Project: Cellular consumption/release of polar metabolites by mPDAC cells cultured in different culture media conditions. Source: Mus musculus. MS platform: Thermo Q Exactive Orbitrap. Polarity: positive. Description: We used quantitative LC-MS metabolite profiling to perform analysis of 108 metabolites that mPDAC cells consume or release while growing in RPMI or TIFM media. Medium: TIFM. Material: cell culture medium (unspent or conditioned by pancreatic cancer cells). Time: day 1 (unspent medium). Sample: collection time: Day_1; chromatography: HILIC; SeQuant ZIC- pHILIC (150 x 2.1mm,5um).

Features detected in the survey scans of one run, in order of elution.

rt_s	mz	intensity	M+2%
348	112.087	1.2e5	-
348	116.001	9.3e4	-
350	303.129	5.7e5	-
350	137.022	4.2e5	-
350	253.124	3.3e5	-
350	137.072	3.3e5	-
350	119.035	3.2e5	-
350	205.072	3.1e5	-
350	98.842	1.6e5	-
350	185.129	1.5e5	-
351	160.025	3.3e5	-
351	307.152	2.9e5	-
351	523.466	2.7e5	-
351	474.381	2.7e5	-
351	662.502	2.4e5	-
351	294.445	1.9e5	-
351	197.078	1.5e5	-
351	238.181	1.5e5	-
351	74.239	1.3e5	-
352	159.513	4.8e5	-
352	553.788	3.1e5	-
352	135.067	2.9e5	-
352	223.158	2.1e5	-
352	74.220	1.3e5	-
352	98.816	1.1e5	-
353	143.060	4.8e5	-
353	638.063	4.4e5	-
353	183.090	3.0e5	-
353	753.785	2.7e5	-
353	369.154	2.3e5	-
353	335.013	2.3e5	-
353	177.000	1.9e5	-
353	148.118	1.8e5	-
353	320.608	1.7e5	-
353	250.886	1.6e5	-
353	541.362	1.6e5	-
353	100.076	1.6e5	-
353	75.487	1.4e5	-
353	119.963	1.3e5	-
353	85.204	1.1e5	-
354	300.084	8.5e5	-
354	181.010	4.6e5	-
354	79.029	3.5e5	-
354	274.082	3.3e5	-
354	168.088	3.2e5	-
354	188.445	2.7e5	-
354	198.099	2.6e5	-
354	160.062	2.4e5	-
354	159.572	2.3e5	-
354	586.859	2.2e5	-
354	144.157	2.0e5	-
354	469.814	1.9e5	-
354	301.950	1.5e5	-
354	227.563	1.5e5	-
354	506.436	1.5e5	-
354	92.482	1.4e5	-
354	81.562	1.3e5	-
354	113.241	1.3e5	-
354	113.827	1.1e5	-
354	115.018	1.1e5	-
354	70.637	1.1e5	-
354	85.209	9.5e4	-
355	163.133	6.3e5	-
355	141.060	3.5e5	-
355	119.036	3.4e5	-
355	294.449	1.8e5	-
355	241.107	1.8e5	-
355	133.073	1.6e5	-
355	411.559	1.6e5	-
355	123.886	1.4e5	-
355	173.116	1.3e5	-
355	79.115	1.3e5	-
355	179.951	1.2e5	-
355	85.201	1.2e5	-
355	87.603	1.1e5	-
357	311.041	3.6e5	-
357	865.306	2.9e5	-
357	384.323	2.7e5	-
357	335.040	2.6e5	-
357	159.455	2.4e5	-
357	162.562	2.0e5	-
357	128.709	2.0e5	-
357	232.648	1.8e5	-
357	134.082	1.6e5	-
357	73.611	1.6e5	-
357	85.196	1.1e5	-
357	78.099	1.1e5	-
358	137.066	6.5e5	-
358	137.024	4.7e5	-
358	205.904	2.1e5	-
358	586.852	1.8e5	-
358	395.817	1.7e5	-
358	86.420	1.5e5	-
358	384.580	1.5e5	-
358	102.889	1.4e5	-
358	277.996	1.3e5	-
358	264.962	1.3e5	-
358	80.150	1.2e5	-
358	74.242	1.1e5	-
358	96.145	1.1e5	-
